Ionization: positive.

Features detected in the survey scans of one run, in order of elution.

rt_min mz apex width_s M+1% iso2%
16.89 355.301 5.2e1 6 - -
16.90 698.604 1.7e2 7 - -
16.90 535.493 1.7e2 11 - -
16.90 542.442 1.7e2 9 - -
16.90 447.365 1.2e2 11 - -
16.90 652.671 1.1e2 11 - -
16.90 658.628 1.1e2 8 - -
16.90 597.611 1.0e2 13 - -
16.90 596.493 1.0e2 8 - -
16.90 702.681 8.2e1 20 - -
16.90 471.366 8.1e1 4 - -
16.90 638.534 7.7e1 5 - -
16.90 426.403 7.4e1 11 - -
16.90 749.575 5.8e1 4 - -
16.90 478.430 1.6e2 5 - -
16.90 674.637 1.5e2 7 - -
16.90 556.456 1.5e2 5 - -
16.90 703.545 8.7e1 4 - -
16.90 377.306 6.1e1 6 - -
16.90 457.351 5.7e1 4 - -
16.90 409.354 5.2e1 8 - -
16.91 584.512 1.4e2 3 - -
16.91 609.614 1.2e2 4 - -
16.91 641.554 1.1e2 4 - -
16.91 595.505 1.0e2 4 - -
16.91 448.381 9.9e1 6 - -
16.91 453.418 8.8e1 4 - -
16.91 380.328 8.7e1 13 - -
16.91 639.541 8.3e1 5 - -
16.91 639.658 5.5e1 4 - -
16.92 605.565 1.7e2 5 - -
16.92 396.339 1.6e2 44 - -
16.92 410.356 1.6e2 14 - -
16.92 758.220 1.5e2 19 74 67
16.92 635.617 1.3e2 11 - -
16.92 393.316 1.3e2 4 - -
16.92 503.427 1.3e2 6 - -
16.92 467.428 1.3e2 20 - -
16.92 500.413 8.0e1 7 - -
16.92 417.319 7.7e1 4 - -
16.92 541.548 6.9e1 8 - -
16.92 761.211 4.9e1 5 - -
16.93 582.490 9.8e1 6 - -
16.93 436.384 9.6e1 4 - -
16.93 669.590 9.1e1 2 - -
16.93 664.546 8.1e1 7 - -
16.93 732.726 5.2e1 4 - -
16.94 568.472 1.6e2 15 - -
16.94 789.471 1.6e2 4 - -
16.94 744.430 1.4e2 4 - -
16.94 567.456 1.4e2 7 - -
16.94 624.630 1.3e2 6 - -
16.94 793.554 1.1e2 3 - -
16.94 649.636 1.1e2 5 - -
16.94 704.411 8.8e1 3 - -
16.94 706.704 8.5e1 4 - -
16.94 661.628 8.5e1 4 - -
16.94 726.397 8.1e1 4 - -
16.94 822.523 7.9e1 2 - -
16.94 688.517 6.6e1 5 - -
16.94 412.388 5.5e1 3 - -
16.95 810.533 1.6e2 3 - -
16.95 1517.986 1.6e2 2 44 -
16.95 732.454 1.6e2 3 51 -
16.95 832.587 1.5e2 2 - -
16.95 781.505 1.1e2 3 - -
16.95 805.450 1.0e2 4 - -
16.95 729.492 9.9e1 3 - -
16.95 787.467 8.4e1 3 - -
16.95 605.376 5.8e1 3 - -
16.95 431.333 4.6e1 4 - -
16.96 752.492 1.7e2 6 56 -
16.96 712.456 1.5e2 3 - -
16.96 847.563 1.5e2 3 - -
16.96 567.442 1.5e2 3 - -
16.96 740.486 1.4e2 3 - -
16.96 826.540 1.4e2 2 - -
16.96 526.540 1.3e2 5 - -
16.96 725.373 1.1e2 3 - -
16.96 734.433 1.1e2 4 - -
16.96 702.692 7.8e1 5 - -
16.96 611.629 7.2e1 10 - -
16.96 664.390 6.4e1 4 - -
16.96 697.378 5.5e1 4 - -
16.96 413.379 4.3e1 7 - -
16.96 396.337 1.5e2 5 - -
16.96 502.416 1.4e2 4 - -
16.96 692.421 1.4e2 4 - -
16.96 698.629 1.0e2 2 - -
16.96 674.424 7.2e1 3 - -
16.96 723.608 6.7e1 5 - -
16.96 683.603 6.5e1 4 - -
16.97 607.593 1.5e2 3 - -
16.97 567.568 1.3e2 6 - -
16.97 601.537 1.1e2 5 - -
16.97 538.170 6.9e1 8 - -
16.98 952.594 7.9e1 3 - -
16.98 659.625 7.9e1 5 - -
16.98 420.358 6.2e1 4 - -
16.98 542.554 6.1e1 4 - -
16.99 624.641 1.5e2 3 - -
16.99 643.557 1.4e2 6 - -
16.99 688.654 1.3e2 4 - -
16.99 704.215 1.2e2 4 - -
16.99 651.546 1.1e2 5 - -
16.99 511.410 7.8e1 4 - -
16.99 617.480 6.6e1 4 - -
17.00 555.456 1.1e2 7 - -
17.00 415.310 8.6e1 3 - -
17.00 500.515 4.6e1 6 - -
17.01 595.491 9.4e1 6 - -
17.01 661.506 7.0e1 4 - -
17.01 211.171 5.0e1 2 - -
17.01 512.514 1.6e2 21 - -
17.01 406.332 1.1e2 10 - -
17.01 226.186 1.0e2 3 - -
17.01 776.602 5.9e1 4 - -
17.02 312.331 1.7e2 4 - -
17.02 469.410 1.7e2 7 - -
17.02 569.473 1.5e2 28 - -
17.02 712.633 1.4e2 6 - -
17.02 516.449 1.3e2 61 - -
17.02 501.410 1.3e2 10 - -
17.02 625.536 1.2e2 4 - -
17.02 726.632 1.1e2 11 - -
17.02 597.609 1.1e2 15 - -
17.02 616.466 8.5e1 10 - -
17.02 754.683 7.2e1 8 - -
17.02 625.649 7.1e1 2 - -
17.02 456.455 6.7e1 3 - -
17.02 193.163 6.5e1 3 - -
17.02 720.728 6.3e1 6 - -
17.02 718.570 6.1e1 3 - -
17.02 499.509 6.0e1 6 - -
17.02 975.549 5.3e1 4 - -
17.02 619.432 4.6e1 4 - -
17.03 619.582 1.6e2 5 - -
17.03 479.426 1.6e2 3 - -
17.03 638.649 1.6e2 15 - -
17.03 547.499 1.5e2 4 - -
17.03 543.450 1.5e2 17 - -
17.03 599.511 1.5e2 6 - -
17.03 701.573 1.4e2 6 - -
17.03 696.620 1.3e2 6 - -
17.03 357.272 1.1e2 6 - -
17.03 422.372 9.1e1 7 - -
17.03 718.706 8.5e1 7 - -
17.03 691.690 7.3e1 4 - -
17.03 458.373 6.3e1 14 - -
17.03 687.659 5.0e1 4 - -
17.04 657.558 1.6e2 2 - -
17.04 557.457 1.3e2 4 - -
17.04 447.368 1.3e2 4 - -
17.04 555.448 1.3e2 6 - -
17.04 405.322 1.2e2 23 - -
17.04 381.330 9.7e1 4 - -
17.04 484.492 9.4e1 5 - -
17.04 581.475 9.2e1 6 - -
17.04 570.601 7.7e1 7 - -
17.04 893.493 4.9e1 8 - -
17.05 658.513 1.6e2 11 - -
17.05 674.648 1.6e2 7 - -
17.05 465.411 1.5e2 25 - -
17.05 637.634 1.4e2 5 - -
17.05 517.445 1.4e2 4 - -
17.05 687.606 1.3e2 5 - -
17.05 379.312 1.3e2 10 - -
17.05 407.338 1.2e2 16 - -
17.05 483.460 1.1e2 5 - -
17.05 435.370 1.1e2 46 - -
17.05 380.326 1.1e2 10 - -
17.05 411.362 1.0e2 20 - -
17.05 623.524 9.4e1 5 - -
17.05 747.576 9.4e1 3 - -
17.05 968.628 8.4e1 6 - -
17.05 788.601 7.7e1 3 - -
17.05 933.522 6.5e1 3 - -
17.05 217.109 6.2e1 7 - -
17.05 511.393 6.0e1 6 - -
17.05 291.256 5.2e1 4 - -
17.06 627.543 1.7e2 6 - -
17.06 461.382 1.6e2 15 - -
17.06 702.542 1.5e2 21 - -
17.06 477.413 1.5e2 50 - -
17.06 617.578 1.5e2 6 - -
17.06 682.616 1.4e2 6 - -
17.06 487.390 1.4e2 10 - -
17.06 462.401 1.3e2 52 - -
17.06 669.581 1.1e2 5 - -
17.06 928.562 1.1e2 5 62 -
17.06 412.384 7.2e1 6 - -
17.06 730.710 6.5e1 8 - -
17.06 427.394 5.8e1 5 - -
17.06 935.754 4.4e1 4 - -
17.06 491.427 1.7e2 78 - -
17.06 542.445 1.6e2 3 - -
17.06 393.321 1.5e2 32 - -
17.06 481.445 1.4e2 29 - -
17.06 447.366 1.3e2 19 - -
17.06 488.412 1.2e2 7 - -
17.06 415.305 1.2e2 34 - -
17.06 446.353 9.5e1 5 - -
17.06 700.673 8.5e1 4 - -
17.06 961.581 6.7e1 4 - -
17.06 499.503 6.2e1 5 - -
17.06 745.578 6.2e1 5 - -
17.06 413.279 5.8e1 7 - -
17.07 545.478 1.5e2 7 - -
17.07 621.610 1.5e2 11 - -
17.07 525.516 1.5e2 8 - -
17.07 599.521 1.4e2 14 - -
17.07 379.307 1.4e2 27 - -
17.07 381.324 1.0e2 28 - -
17.07 397.343 9.6e1 4 - -
17.07 371.310 9.4e1 5 - -
17.07 433.354 8.0e1 14 - -
17.07 367.318 7.3e1 8 - -
17.07 427.401 6.6e1 6 - -
17.07 810.663 6.5e1 5 - -
17.07 430.328 5.2e1 5 - -
17.08 699.584 1.6e2 9 - -
17.08 669.572 1.1e2 6 - -
17.08 403.308 8.6e1 33 - -
17.08 789.606 6.9e1 5 - -
17.08 716.544 5.9e1 3 - -
17.08 377.310 5.7e1 10 - -
17.08 848.494 5.7e1 6 - -
17.08 888.513 5.6e1 5 - -
17.09 703.553 1.3e2 6 - -
17.09 448.383 1.3e2 11 - -
17.09 437.383 1.3e2 16 - -
17.09 672.639 1.2e2 6 - -
17.09 434.376 7.7e1 22 - -
17.09 761.605 6.4e1 4 - -
17.10 497.478 1.1e2 4 - -
17.10 436.386 1.1e2 17 - -
17.10 661.640 1.0e2 10 - -
17.10 471.370 9.7e1 10 - -
17.10 616.466 9.1e1 5 - -
17.10 556.577 7.5e1 5 - -
17.10 368.315 6.3e1 4 - -
17.11 672.624 1.6e2 9 - -
17.11 575.530 1.6e2 6 - -
17.11 625.538 1.1e2 5 - -
17.11 500.415 9.8e1 18 - -
17.12 684.607 1.7e2 3 - -
17.12 553.548 1.6e2 11 - -
17.12 450.402 1.6e2 20 - -
17.12 393.318 1.5e2 5 - -
17.12 479.433 1.5e2 8 - -
17.12 626.554 1.5e2 3 - -
17.12 481.438 1.5e2 6 - -
17.12 498.502 1.5e2 26 - -
17.12 405.322 1.3e2 12 - -
17.12 436.390 1.2e2 16 - -
17.12 540.450 1.1e2 4 - -
17.12 486.403 9.5e1 6 - -
17.12 457.351 7.8e1 5 - -
17.12 619.455 6.5e1 5 - -
17.12 693.706 6.2e1 4 - -
17.12 528.547 5.7e1 7 - -
17.12 473.375 1.5e2 21 - -
17.12 366.324 1.4e2 14 - -
17.12 652.668 1.4e2 6 - -
17.12 499.402 1.2e2 58 - -
17.12 540.439 1.2e2 14 - -
17.12 429.324 1.0e2 3 - -
17.12 583.602 1.0e2 6 - -
17.12 710.650 9.6e1 11 - -
17.12 555.567 8.0e1 7 - -
17.12 745.591 7.7e1 6 - -
17.12 513.531 6.7e1 5 - -
17.12 758.591 5.6e1 5 - -
17.12 349.289 4.9e1 6 - -
17.13 599.521 1.5e2 4 - -
17.13 639.550 1.2e2 8 - -
17.13 569.579 1.1e2 19 - -
17.13 407.333 1.1e2 4 - -
17.13 417.315 9.9e1 13 - -
17.13 421.347 9.7e1 6 - -
17.13 673.535 7.8e1 8 - -
17.13 659.628 7.8e1 4 - -
17.13 382.333 7.6e1 10 - -
17.13 427.307 5.3e1 7 - -
17.14 619.587 1.7e2 9 - -
17.14 699.597 1.7e2 17 - -
17.14 584.510 1.7e2 8 - -
17.14 598.525 1.6e2 6 - -
17.14 451.399 1.6e2 26 - -
17.14 599.511 1.5e2 9 - -
17.14 513.424 1.5e2 7 - -
17.14 459.356 1.4e2 39 - -
17.14 453.408 1.3e2 4 - -
17.14 515.427 1.2e2 15 - -
17.14 583.489 1.1e2 7 - -
17.14 484.491 9.9e1 6 - -
17.14 541.539 9.3e1 4 - -
17.14 460.387 9.2e1 10 - -
17.14 790.600 8.7e1 8 - -
17.14 570.596 8.4e1 4 - -
17.14 470.471 8.4e1 4 - -
17.14 457.359 7.9e1 7 - -
17.14 409.356 7.9e1 13 - -
17.14 217.112 7.8e1 6 - -
17.14 428.415 4.9e1 5 - -
17.15 476.416 1.6e2 46 - -
17.15 503.423 1.6e2 4 - -
17.15 543.454 1.5e2 12 - -
17.15 585.502 1.5e2 4 - -
17.15 657.567 1.4e2 8 - -
17.15 568.479 1.2e2 4 - -
17.15 395.338 1.2e2 19 - -
17.15 453.417 1.1e2 4 - -
17.15 394.342 1.1e2 20 - -
17.15 408.355 1.1e2 10 - -
17.15 470.462 9.9e1 7 - -
17.15 383.336 9.2e1 48 - -
17.15 706.710 8.3e1 3 - -
17.15 442.433 6.6e1 15 - -
17.16 424.377 1.7e2 29 - -
17.16 627.545 1.6e2 8 - -
17.16 712.628 1.5e2 6 - -
17.16 555.457 1.3e2 6 - -
17.16 637.641 1.3e2 6 - -
17.16 583.598 1.1e2 21 - -
17.16 724.631 1.1e2 3 - -
17.16 581.463 1.0e2 7 - -
17.16 611.523 1.0e2 13 - -
17.16 474.395 9.9e1 24 - -
17.16 714.556 7.2e1 5 - -
17.16 377.314 6.3e1 5 - -
17.17 640.556 1.5e2 6 - -
17.17 709.522 1.3e2 4 - -
17.17 420.342 1.1e2 9 - -
17.17 661.628 1.1e2 4 - -
17.17 744.587 9.8e1 13 - -
17.17 677.663 8.9e1 5 - -
17.17 727.621 8.3e1 6 - -
17.17 654.585 1.6e2 5 - -
17.17 505.450 1.5e2 4 - -
17.17 439.397 1.5e2 31 - -
17.17 766.543 1.0e2 3 - -
17.17 691.685 8.6e1 7 - -
17.17 536.171 6.4e1 10 - -
17.17 354.300 6.3e1 3 - -
17.17 719.552 5.9e1 5 - -
17.17 377.307 5.3e1 5 - -
17.18 513.416 1.2e2 15 - -
17.18 645.599 1.2e2 4 - -
17.18 102.091 9.5e1 5 - -
17.18 685.437 8.4e1 3 - -
17.18 687.654 8.0e1 6 - -
17.19 603.559 1.7e2 12 - -
17.19 695.515 1.6e2 5 - -
17.19 449.383 1.5e2 88 - -
17.19 638.545 1.1e2 8 - -
17.19 703.539 9.5e1 8 - -
17.19 733.550 7.7e1 6 - -
17.19 789.612 6.0e1 5 - -
17.19 844.668 4.3e1 4 - -
17.20 509.481 1.7e2 5 - -
17.20 517.434 1.6e2 8 - -
17.20 663.657 9.2e1 7 - -
17.20 456.450 8.5e1 10 - -
17.20 721.554 8.3e1 4 - -
17.20 744.728 5.7e1 7 - -
17.20 786.629 5.3e1 4 - -
17.21 539.521 1.7e2 3 - -
17.21 495.460 1.6e2 38 - -
17.21 479.433 1.5e2 6 - -
17.21 423.356 1.4e2 15 - -
17.21 503.432 1.4e2 3 - -
17.21 515.431 1.3e2 6 - -
17.21 501.414 1.2e2 28 - -
17.21 740.648 1.1e2 12 - -
17.21 421.352 1.1e2 8 - -
17.21 425.381 1.1e2 36 - -
17.21 584.612 8.4e1 15 - -
17.21 730.709 7.6e1 7 - -
17.21 716.546 6.5e1 4 - -
17.22 487.383 1.5e2 9 - -
17.22 568.469 1.2e2 10 - -
17.22 726.632 1.1e2 6 - -
17.22 688.532 7.9e1 4 - -
17.22 392.308 7.4e1 7 - -
17.22 513.520 6.8e1 7 - -
17.22 146.987 6.5e1 15 - -
17.22 756.604 6.0e1 6 - -
17.22 717.548 5.8e1 6 - -
17.22 920.711 5.1e1 4 - -
17.23 557.467 1.7e2 19 - -
17.23 554.463 9.7e1 4 - -
17.23 539.529 1.7e2 4 - -
17.23 619.581 1.6e2 4 - -
17.23 609.612 1.5e2 8 - -
17.23 487.387 1.3e2 5 - -
17.23 469.445 9.8e1 4 - -
17.24 674.653 1.7e2 4 - -
17.24 468.382 1.0e2 5 - -
17.24 555.564 1.0e2 10 - -
